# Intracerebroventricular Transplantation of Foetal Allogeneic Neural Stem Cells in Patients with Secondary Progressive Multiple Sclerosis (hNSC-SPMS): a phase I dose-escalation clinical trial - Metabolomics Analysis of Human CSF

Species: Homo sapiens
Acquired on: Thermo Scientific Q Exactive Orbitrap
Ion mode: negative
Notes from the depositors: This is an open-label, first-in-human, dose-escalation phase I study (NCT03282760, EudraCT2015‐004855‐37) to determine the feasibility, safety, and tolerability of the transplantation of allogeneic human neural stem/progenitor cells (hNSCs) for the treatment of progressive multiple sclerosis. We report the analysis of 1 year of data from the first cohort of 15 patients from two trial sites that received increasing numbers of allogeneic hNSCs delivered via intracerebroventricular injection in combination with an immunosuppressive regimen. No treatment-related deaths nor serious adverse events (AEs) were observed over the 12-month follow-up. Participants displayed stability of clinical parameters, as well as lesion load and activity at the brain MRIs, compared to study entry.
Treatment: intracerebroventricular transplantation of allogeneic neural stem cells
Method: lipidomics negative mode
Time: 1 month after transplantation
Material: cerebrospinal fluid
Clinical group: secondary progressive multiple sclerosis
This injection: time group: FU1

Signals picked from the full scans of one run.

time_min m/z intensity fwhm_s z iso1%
1.21 498.0936 1.2e4 3 - -
1.21 178.0612 1.1e4 7 - -
1.21 290.1516 1.0e4 2 - -
1.21 219.0071 2.0e4 46 - -
1.21 317.9765 1.8e4 7 - -
1.21 169.0608 1.5e4 16 - -
1.21 522.0833 1.5e4 6 - -
1.21 235.1092 1.4e4 9 - -
1.21 282.1463 1.3e4 5 - -
1.21 189.0065 1.2e4 21 - -
1.21 509.1175 1.1e4 2 - -
1.22 242.2209 2.0e4 12 - -
1.22 128.0339 1.1e4 6 - -
1.23 158.9744 8.6e4 9 - -
1.23 296.1612 1.4e4 7 - -
1.23 218.1295 1.4e4 14 - -
1.23 198.0592 1.4e4 10 - -
1.23 226.1078 1.2e4 4 - -
1.23 155.0702 9.8e3 3 - -
1.23 595.1215 9.7e3 6 - -
1.23 199.0975 9.6e3 2 - -
1.24 172.0970 4.3e4 63 - -
1.24 174.1126 2.1e4 22 - -
1.24 281.1509 1.5e4 3 - -
1.24 185.1285 1.3e4 4 - -
1.24 425.0401 1.3e4 6 - -
1.24 173.1176 1.2e4 13 - -
1.24 226.1559 1.2e4 5 - -
1.24 282.9948 1.2e4 5 - -
1.24 393.9628 1.1e4 4 - -
1.24 258.1244 1.1e4 3 - -
1.24 313.1774 1.0e4 5 - -
1.25 149.0709 9.0e4 10 - -
1.25 198.1238 2.1e4 19 - -
1.25 238.1197 1.7e4 4 - -
1.25 142.0862 1.7e4 52 - -
1.25 268.1665 1.6e4 7 - -
1.25 227.1074 1.5e4 3 - -
1.25 272.1410 1.4e4 3 - -
1.25 341.2079 1.4e4 4 - -
1.25 167.1179 1.3e4 9 - -
1.25 276.1356 1.1e4 3 - -
1.25 253.1198 1.1e4 3 - -
1.25 262.1194 1.1e4 3 - -
1.26 247.1198 1.7e4 12 - -
1.26 249.1239 1.7e4 3 - -
1.26 160.0506 1.4e4 15 - -
1.26 159.0554 1.4e4 11 - -
1.26 215.1285 1.3e4 4 - -
1.26 215.1401 1.1e4 3 - -
1.26 191.1008 7.9e3 7 - -
1.26 209.0667 1.7e4 7 - -
1.26 298.1768 1.0e4 3 - -
1.26 441.0175 1.0e4 2 - -
1.26 207.1241 9.7e3 3 - -
1.26 188.0042 9.4e3 3 - -
1.27 187.0090 7.4e4 99 - -
1.27 253.2168 2.4e4 14 - -
1.27 194.1176 1.8e4 13 - -
1.27 168.0018 1.5e4 22 - -
1.27 308.1980 1.4e4 3 - -
1.27 158.0352 1.4e4 6 - -
1.27 210.1325 1.1e4 3 - -
1.27 245.1043 8.3e3 2 - -
1.28 184.0095 2.3e4 22 - -
1.28 334.9769 1.2e4 7 - -
1.28 320.0333 1.2e4 2 - -
1.28 154.0611 1.2e4 5 - -
1.28 183.1021 1.2e4 5 - -
1.28 165.0853 8.9e3 10 - -
1.28 150.0079 6.1e4 15 - -
1.28 236.1041 2.1e4 53 - -
1.28 189.0062 1.5e4 5 - -
1.28 379.0034 1.3e4 5 - -
1.28 524.1353 1.3e4 8 - -
1.28 240.9681 1.1e4 4 - -
1.28 176.9593 1.0e4 9 - -
1.29 239.4440 1.1e5 6 - -
1.29 201.3219 1.8e4 5 - -
1.29 276.1715 1.5e4 7 - -
1.29 160.0970 1.4e4 10 - -
1.29 200.7273 1.3e4 3 - -
1.29 327.1819 1.2e4 3 - -
1.29 169.0860 1.1e4 26 - -
1.29 221.0664 1.0e4 6 - -
1.29 147.0665 1.0e4 6 - -
1.30 150.0662 9.4e4 5 - -
1.30 146.9648 5.5e4 9 - -
1.30 224.6720 2.5e4 4 - -
1.30 225.1603 2.0e4 53 - -
1.30 288.1816 1.5e4 9 - -
1.30 248.5810 1.5e4 4 - -
1.30 186.1573 1.3e4 2 - -
1.30 271.1660 1.3e4 2 - -
1.30 140.0705 8.3e4 10 - -
1.30 169.0974 6.6e4 57 - -
1.30 154.0862 6.5e4 15 - -
1.30 262.1560 4.8e4 57 - -
1.30 189.1025 2.2e4 54 - -
1.30 264.1716 1.7e4 16 - -
1.30 191.1181 1.7e4 14 - -
1.30 182.1178 1.6e4 38 - -
1.30 294.1826 1.5e4 6 - -
1.30 324.1931 1.1e4 3 - -
1.30 138.0913 8.0e3 2 - -
1.31 157.0346 5.1e4 7 - -
1.31 303.0237 1.7e4 12 - -
1.31 361.0125 1.7e4 7 - -
1.31 189.9785 1.5e4 12 - -
1.31 301.1439 1.3e4 4 - -
1.31 155.0702 1.2e4 3 - -
1.31 126.9037 1.2e4 15 - -
1.32 248.0793 4.2e4 18 - -
1.32 168.0657 2.4e4 14 - -
1.32 224.1283 2.1e4 16 - -
1.32 241.1558 2.1e4 13 - -
1.32 200.1282 2.0e4 12 - -
1.32 269.0133 1.7e4 10 - -
1.32 281.1511 1.6e4 4 - -
1.32 157.0609 1.4e4 14 - -
1.32 243.1353 1.2e4 5 - -
1.32 128.0339 1.1e4 9 - -
1.32 134.0711 1.0e4 7 - -
1.32 238.6778 4.5e4 6 - -
1.32 497.1673 3.0e4 22 - -
1.32 245.1508 2.4e4 5 - -
1.32 231.1341 2.1e4 13 - -
1.32 322.1773 2.0e4 6 - -
1.33 148.0757 4.3e4 51 - -
1.33 255.1718 2.2e4 9 - -
1.33 145.0970 1.5e4 7 - -
1.33 179.0558 1.2e4 12 - -
1.33 172.1414 9.7e3 4 - -
1.33 141.0738 8.4e3 4 - -
1.34 161.0446 6.4e4 5 - -
1.34 146.9648 5.5e4 5 - -
1.34 129.0908 1.1e4 3 - -
1.34 238.9573 1.7e4 4 - -
1.34 156.1020 1.5e4 21 - -
1.34 208.9501 1.5e4 3 - -
1.34 316.9788 1.3e4 9 - -
1.34 155.1066 8.0e3 3 - -
1.35 447.1341 5.6e4 5 - -
1.35 139.0864 4.5e4 10 - -
1.35 286.1664 3.3e4 17 - -
1.35 374.9918 2.7e4 9 - -
1.35 187.0868 2.7e4 24 - -
1.35 299.0512 1.6e4 2 - -
1.35 182.1175 1.5e4 6 - -
1.35 182.1008 1.3e4 3 - -
1.35 160.0970 9.8e3 2 - -
1.35 129.0544 8.9e3 6 - -
1.35 171.1382 6.2e4 58 - -
1.35 223.1330 3.8e4 6 - -
1.35 225.3764 3.6e4 3 - -
1.35 375.0245 2.5e4 16 - -
1.35 238.1553 2.1e4 7 - -
1.35 379.0035 2.0e4 3 - -
1.35 167.1178 1.7e4 6 - -
1.35 190.9853 1.6e4 13 - -
1.35 160.9345 1.6e4 17 - -
1.36 239.4461 1.1e5 4 - -
1.36 238.6726 8.5e4 5 - -
1.36 332.0526 3.3e4 3 - -
1.36 224.6718 2.8e4 3 - -
1.36 333.0498 2.3e4 5 - -
1.36 216.1233 1.8e4 16 - -
1.36 178.0867 1.3e4 7 - -
1.36 141.0521 1.1e4 6 - -
1.37 164.0820 9.9e4 60 - -
1.37 150.0662 8.7e4 3 - -
1.37 226.9868 7.9e4 5 - -
1.37 377.0582 5.0e4 7 - -
1.37 194.9050 2.3e4 39 - -
1.37 255.0547 2.2e4 9 - -
1.37 144.0655 2.2e4 56 - -
1.37 355.0005 2.1e4 6 - -
1.37 399.0276 2.0e4 4 - -
1.37 212.1402 1.8e4 13 - -
1.37 194.9815 1.4e4 3 - -
1.37 462.1388 1.2e4 4 - -
1.37 126.9999 9.0e3 6 - -
1.37 149.0598 8.8e3 4 - -
1.38 319.0335 1.0e5 6 - -
1.38 167.0816 6.0e4 3 - -
1.38 202.9870 4.7e4 98 - -
1.38 199.1332 3.7e4 120 - -
1.38 235.1447 2.5e4 51 - -
1.38 399.0402 2.1e4 5 - -
1.38 238.1197 1.9e4 4 - -
1.38 237.0435 1.8e4 4 - -
1.38 271.2282 1.7e4 4 - -
1.38 301.1441 1.6e4 3 - -
1.38 329.0212 1.4e4 5 - -
1.38 425.0398 1.4e4 2 - -
1.38 508.1218 1.3e4 6 - -
1.38 159.1015 1.1e4 4 - -
1.38 169.1226 9.9e3 3 - -
1.38 191.1076 8.9e3 4 - -
1.39 210.1127 2.1e4 4 - -
1.39 287.1517 2.0e4 6 - -
1.39 155.0703 1.0e4 3 - -
1.39 153.1021 7.6e4 2 - -
1.39 228.1237 2.6e4 32 - -
1.39 143.0814 1.5e4 19 - -
1.39 183.1379 1.2e4 6 - -
1.39 156.0558 1.1e4 4 - -
1.39 137.0344 1.1e4 3 - -
1.39 154.9461 1.1e4 4 - -
1.40 140.0705 8.7e4 4 - -
1.40 239.1400 4.0e4 61 - -
1.40 345.0344 3.3e4 20 - -
1.40 166.9927 1.9e4 11 - -
1.40 179.1179 1.4e4 2 - -
1.40 165.0852 1.2e4 4 - -
1.41 249.1238 1.8e4 2 - -
1.41 284.1697 1.5e4 3 - -
1.41 173.0816 1.2e4 4 - -
1.41 145.0857 9.6e3 2 - -
1.41 155.0898 7.0e3 4 - -
1.41 595.1218 1.7e4 3 - -
1.41 441.0168 1.1e4 2 - -
1.41 189.0062 1.0e4 3 - -
1.42 161.0445 5.9e4 3 - -
1.42 184.0972 3.5e4 127 - -
1.42 251.1401 2.2e4 5 - -
1.42 210.1326 1.2e4 2 - -
1.42 127.0500 9.5e3 3 - -
1.43 374.0452 3.3e4 3 - -
1.43 376.9876 3.1e4 8 - -
1.43 305.0313 2.2e4 4 - -
1.43 360.0160 2.2e4 4 - -
1.43 132.0443 1.9e4 63 - -
1.44 343.0372 1.1e5 77 - -
1.44 381.0713 8.9e4 3 1 39
1.44 269.2486 4.9e4 33 - -
1.44 459.2027 4.5e4 4 - -
1.44 143.0701 2.7e4 19 - -
1.44 257.1509 2.6e4 28 - -
1.44 144.1018 1.8e4 38 - -
1.44 135.0440 1.4e4 20 - -
1.44 209.0304 8.6e4 7 - -
1.44 143.0450 7.4e4 6 - -
1.44 157.1224 7.3e4 17 - -
1.44 157.0346 5.0e4 5 - -
1.44 395.2439 4.1e4 6 - -
1.44 152.9670 1.9e4 3 - -
1.45 302.0768 3.9e4 2 - -
1.45 150.0116 3.2e4 10 - -
1.45 335.9752 2.5e4 34 - -
1.45 146.0234 1.3e4 9 - -
1.46 206.9961 9.5e4 6 - -
1.46 169.0974 6.6e4 41 - -
1.46 243.0355 5.5e4 7 - -
1.46 226.0067 4.8e4 16 - -
1.46 192.9806 4.2e4 4 - -
1.46 355.0006 3.4e4 5 - -
1.46 430.6866 3.2e4 6 - -
1.46 266.1508 2.3e4 9 - -
1.46 196.0972 2.0e4 18 - -
1.46 221.0486 6.6e4 7 - -
1.46 300.0441 5.3e4 5 - -
1.46 242.0383 5.0e4 13 - -
1.46 183.0766 3.5e4 3 - -
1.46 377.9852 3.2e4 29 - -
1.46 403.0531 3.2e4 3 - -
1.46 138.0549 3.0e4 85 - -
1.46 356.9961 2.0e4 3 - -
1.46 126.0547 1.9e4 9 - -
1.47 140.0705 9.4e4 6 - -
1.47 335.5710 8.9e4 7 - -
1.47 261.0418 8.7e4 6 - -
1.47 149.0709 7.8e4 35 - -
1.47 167.0816 7.0e4 6 - -
1.47 355.9984 6.6e4 4 - -
1.47 193.0977 6.1e4 95 - -
1.47 179.0816 5.3e4 8 - -
1.47 222.3178 4.4e4 4 - -
1.47 180.1021 4.1e4 33 - -
1.47 436.2059 2.2e4 12 - -
1.47 140.0817 1.9e4 5 - -
1.48 238.6776 9.2e4 5 - -
1.48 223.6821 4.6e4 4 - -
1.48 205.0976 3.4e4 76 - -
1.48 215.0090 2.5e4 9 - -
1.48 211.1332 2.5e4 27 - -
1.48 499.0903 2.4e4 36 - -
1.49 191.9831 5.8e4 83 - -
1.49 275.1513 3.3e4 5 - -
1.49 190.9853 2.3e4 7 - -
1.49 176.9801 1.6e4 21 - -
1.49 393.9630 1.6e4 9 - -
1.49 283.0856 9.1e4 7 - -
1.49 163.0867 8.9e4 38 - -
1.49 151.0866 5.1e4 50 - -
1.49 250.1560 4.2e4 94 - -
1.49 194.1176 3.0e4 4 - -
1.49 186.1128 3.0e4 50 - -
1.49 185.0923 2.9e4 3 - -
1.49 209.0931 2.9e4 8 - -
1.49 159.0666 1.7e4 7 - -
1.50 220.9954 3.8e4 106 - -
1.50 241.1558 3.3e4 9 - -
1.50 255.1962 3.1e4 29 - -
1.50 279.1718 2.9e4 8 - -
1.50 205.1086 2.7e4 15 - -
1.50 154.0498 2.0e4 8 - -
1.51 161.0446 6.4e4 49 - -
1.51 344.0387 3.4e4 60 - -
1.51 241.1808 3.1e4 42 - -
1.51 225.1603 2.3e4 42 - -
1.51 447.0815 1.5e4 5 - -
1.52 207.1134 7.8e4 112 - -
1.52 223.6773 7.8e4 6 - -
1.52 201.3222 2.5e4 5 - -
1.52 202.1076 2.0e4 5 - -
1.52 157.0507 1.8e4 8 - -
1.52 317.9766 1.5e4 27 - -
1.52 359.0147 8.6e4 88 - -
1.52 224.6716 4.4e4 7 - -
1.52 157.0860 3.3e4 78 - -
1.52 376.9878 2.8e4 41 - -
1.52 164.8944 1.8e4 7 - -
1.52 168.1133 1.7e4 12 - -
1.52 174.9537 1.6e4 16 - -
1.53 169.0860 1.2e4 17 - -
1.53 183.1379 1.2e4 4 - -
1.53 429.3005 1.6e4 5 - -
1.53 143.9903 1.5e4 10 - -
1.53 158.0352 1.0e4 5 - -
1.53 146.0812 1.0e4 5 - -
1.54 140.0705 8.0e4 3 - -
1.54 174.0011 1.8e4 36 - -
1.54 171.0667 1.4e4 3 - -
1.54 243.1249 1.3e4 10 - -
1.54 160.9345 1.2e4 7 - -
1.54 184.1082 1.1e4 7 - -
1.54 156.0557 9.3e3 3 - -
1.55 217.1088 1.8e4 26 - -
1.55 157.0608 1.7e4 27 - -
1.55 425.0398 1.7e4 9 - -
1.55 144.0555 1.3e4 22 - -
1.55 179.1180 1.3e4 6 - -
1.55 194.9050 1.1e4 8 - -
1.55 191.1182 1.1e4 12 - -
1.56 167.0816 6.1e4 54 - -
1.56 223.1083 2.0e4 39 - -
1.56 303.0231 1.8e4 5 - -
1.56 524.1121 1.2e4 2 - -
1.56 189.0065 1.1e4 14 - -
1.56 191.1009 8.1e3 3 - -
1.56 361.0448 2.4e4 5 - -
1.56 261.1356 1.9e4 27 - -
1.56 180.0770 1.5e4 26 - -
1.56 189.9787 1.4e4 6 - -
1.56 272.1505 1.3e4 3 - -
1.56 271.1661 9.5e3 4 - -
1.56 154.0610 8.1e3 3 - -
1.56 221.1040 6.9e3 3 - -
1.57 302.0056 1.2e4 7 - -
1.57 212.1114 9.0e3 3 - -
1.57 197.1173 8.9e3 6 - -
1.57 240.9681 7.2e3 3 - -
1.58 264.1353 1.8e4 31 - -
1.58 223.0816 1.8e4 24 - -
1.58 305.0231 1.0e4 6 - -
1.58 136.0504 9.5e3 3 - -
1.58 143.0451 6.3e4 60 - -
1.58 257.1508 1.8e4 38 - -
1.58 213.1240 1.7e4 27 - -
1.58 178.0613 1.2e4 8 - -
1.58 195.0770 1.2e4 24 - -
1.58 143.0814 1.0e4 8 - -
1.58 231.0900 1.0e4 7 - -
1.58 257.2400 9.9e3 3 - -
1.58 252.1604 9.6e3 6 - -
1.59 227.0038 3.1e4 12 - -
1.59 249.1354 1.8e4 27 - -
1.59 263.1401 1.3e4 24 - -
1.59 238.1197 1.3e4 12 - -
1.59 173.0922 1.1e4 6 - -
1.59 214.1084 1.0e4 5 - -
1.60 208.9498 1.5e4 24 - -
1.60 254.1509 1.4e4 14 - -
1.60 400.9989 1.1e4 5 - -
1.60 334.9770 1.0e4 11 - -
1.60 270.2521 7.7e3 3 - -
1.61 218.1294 1.5e4 26 - -
1.61 264.1716 1.4e4 24 - -
1.61 259.1206 1.4e4 14 - -
1.61 270.1541 9.8e3 4 - -
1.61 152.9670 8.6e3 3 - -
1.63 182.1177 1.2e4 5 - -
1.63 320.1979 1.0e4 15 - -
1.63 307.1916 8.3e4 5 1 19
1.63 219.0071 2.0e4 27 - -
1.63 208.0972 8.7e3 4 - -
1.63 186.1573 8.2e3 5 - -
1.65 286.0651 1.6e4 3 - -
1.65 231.1430 1.3e4 26 - -
